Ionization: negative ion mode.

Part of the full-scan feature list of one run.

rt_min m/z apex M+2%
9.28 206.975 2.6e1 -
9.29 236.105 3.7e1 -
9.29 146.942 2.5e1 -
9.29 647.320 1.3e1 -
9.30 127.933 6.8e0 -
9.32 528.100 1.7e1 -
9.33 368.988 1.3e1 -
9.33 134.900 1.3e1 -
9.33 125.877 7.1e0 -
9.33 680.009 5.7e0 -
9.34 272.790 8.1e0 -
9.34 136.903 8.1e0 -
9.35 127.938 1.0e1 -
9.36 216.853 1.1e1 -
9.36 190.931 1.1e1 -
9.37 511.102 1.6e1 -
9.38 531.090 3.6e1 -
9.39 118.998 9.0e0 -
9.40 117.932 3.7e1 -
9.40 236.108 3.3e1 -
9.40 221.156 2.3e1 -
9.40 101.942 1.4e1 -
9.41 206.979 2.8e1 -
9.41 183.017 1.5e1 -
9.41 103.925 1.4e1 -
9.42 172.872 1.2e1 -
9.43 102.951 3.6e1 -
9.43 162.985 1.4e1 -
9.44 270.797 5.6e0 -
9.45 368.984 4.4e1 -
9.45 127.929 6.1e0 -
9.46 174.882 1.3e1 -
9.46 218.872 1.2e1 -
9.47 101.938 1.7e1 -
9.47 200.861 9.1e0 -
9.47 125.875 8.1e0 -
9.49 146.943 2.3e1 -
9.49 118.933 1.1e1 -
9.49 438.108 8.1e0 -
9.50 379.788 1.0e1 -
9.50 198.871 5.8e0 -
9.51 137.011 4.2e1 -
9.51 144.926 3.3e1 -
9.51 168.994 1.1e1 -
9.51 368.979 4.0e1 -
9.54 134.901 1.2e1 -
9.54 263.863 5.1e0 -
9.55 187.855 1.3e1 -
9.56 114.935 1.2e1 -
9.57 175.865 6.1e0 -
9.58 134.990 1.3e1 -
9.60 101.932 1.2e1 -
9.60 168.991 9.7e0 -
9.61 103.923 2.1e1 -
9.61 125.877 6.1e0 -
9.62 178.981 1.4e1 -
9.62 146.939 2.3e1 -
9.62 162.986 1.5e1 -
9.62 217.863 1.4e1 -
9.62 127.938 8.1e0 -
9.63 102.951 4.4e1 -
9.63 272.789 1.1e1 -
9.65 125.932 3.2e1 -
9.65 173.877 2.0e1 -
9.65 168.996 9.7e0 -
9.66 173.873 2.0e1 -
9.66 123.908 6.1e0 -
9.67 146.942 2.3e1 -
9.67 135.906 8.1e0 -
9.67 136.900 7.2e0 -
9.68 172.863 1.4e1 -
9.68 187.859 1.3e1 -
9.70 103.926 1.3e1 -
9.70 118.933 1.3e1 -
9.71 144.926 3.6e1 -
9.71 142.941 9.1e0 -
9.72 206.976 2.7e1 -
9.73 142.931 7.1e0 -
9.73 162.987 1.8e1 -
9.73 187.983 5.5e0 -
9.74 134.901 1.5e1 -
9.74 126.934 8.1e0 -
9.75 352.858 1.0e1 -
9.76 112.989 9.1e0 -
9.77 183.016 1.8e1 -
9.77 134.992 1.2e1 -
9.78 168.992 9.1e0 -
9.78 178.984 1.7e1 -
9.79 125.880 1.0e1 -
9.79 189.863 9.1e0 -
9.79 378.783 6.1e0 -
9.81 101.934 1.5e1 -
9.83 485.279 7.1e1 -
9.83 531.291 6.4e1 -
9.84 532.284 1.4e1 -
9.84 459.227 1.2e1 -
9.84 249.189 3.8e1 -
9.84 114.936 1.6e1 -
9.85 168.991 9.7e0 -
9.87 113.925 6.1e0 -
9.87 119.917 6.1e0 -
9.88 114.941 2.2e1 -
9.88 173.879 2.0e1 -
9.89 125.930 3.2e1 -
9.90 174.882 1.5e1 -
9.91 135.904 1.1e1 -
9.92 171.938 1.0e1 -
9.92 431.187 7.1e0 -
9.92 190.874 6.1e0 -
9.93 168.988 7.1e0 -
9.94 126.935 1.0e1 -
9.94 112.992 6.1e0 -
9.95 115.924 7.0e1 -
9.95 103.921 1.8e1 -
9.95 134.899 1.6e1 -
9.95 118.935 1.2e1 -
9.95 585.204 1.0e1 -
9.95 199.860 1.9e1 -
9.95 125.878 9.4e0 -
9.95 143.994 5.1e0 -
9.96 531.279 4.7e1 -
9.96 160.911 6.1e0 -
9.98 190.931 1.1e1 -
9.98 189.861 8.1e0 -
10.00 118.993 8.1e0 -
10.00 102.951 3.5e1 -
10.00 206.972 2.8e1 -
10.00 170.877 7.1e0 -
10.02 146.939 2.2e1 -
10.02 162.985 1.7e1 -
10.03 102.948 3.0e1 -
10.03 174.878 2.2e1 -
10.03 114.937 1.8e1 -
10.04 144.926 3.7e1 -
10.06 173.874 2.2e1 -
10.06 272.801 1.1e1 -
10.06 101.945 8.2e0 -
10.07 774.272 2.2e1 -
10.07 649.323 1.2e1 -
10.08 100.937 5.0e1 -
10.09 721.364 5.8e1 -
10.09 531.288 4.1e1 -
10.09 183.016 1.4e1 -
10.10 249.191 2.5e1 -
10.10 134.899 1.6e1 -
10.11 206.978 2.4e1 -
10.11 134.991 1.4e1 -
10.11 162.988 1.2e1 -
10.12 169.885 6.1e0 -
10.13 112.988 1.4e1 -
10.13 135.896 6.1e0 -
10.14 190.926 1.2e1 -
10.14 774.293 1.2e1 -
10.14 136.892 1.1e1 -
10.15 126.941 8.1e0 -
10.16 187.852 1.1e1 -
10.16 136.897 8.7e0 -
10.18 200.859 1.6e1 -
10.18 216.860 1.1e1 -
10.19 199.862 1.4e1 -
10.19 584.168 8.1e0 -
10.19 122.898 6.1e0 -
10.20 187.861 1.3e1 -
10.20 190.930 1.1e1 -
10.20 217.861 8.1e0 -
10.20 104.932 6.1e0 -
10.20 188.861 6.1e0 -
10.21 134.895 1.8e1 -
10.22 531.290 4.6e1 -
10.22 272.793 1.5e1 -
10.22 178.981 1.2e1 -
10.22 102.950 4.1e1 -
10.22 206.976 2.8e1 -
10.22 459.228 1.0e1 -
10.22 339.202 6.1e0 -
10.25 721.363 4.8e1 -
10.25 531.279 4.7e1 -
10.26 125.932 3.3e1 -
10.26 174.882 1.6e1 -
10.27 142.938 6.1e0 -
10.27 145.931 2.1e1 -
10.27 146.942 1.8e1 -
10.28 117.931 3.7e1 -
10.29 368.987 8.1e0 -
10.31 126.937 9.0e0 -
10.32 485.273 3.2e1 -
10.33 174.879 2.1e1 -
10.33 162.983 1.9e1 -
10.33 584.191 1.0e1 -
10.33 171.929 6.9e0 -
10.34 146.940 1.9e1 -
10.34 103.920 1.8e1 -
10.35 199.854 1.6e1 -
10.35 114.940 1.4e1 -
10.35 118.992 6.8e0 -
10.36 136.892 6.5e0 -
10.37 125.883 1.2e1 -
10.37 677.393 1.2e1 -
10.37 287.784 1.1e1 -
10.38 172.863 1.4e1 -
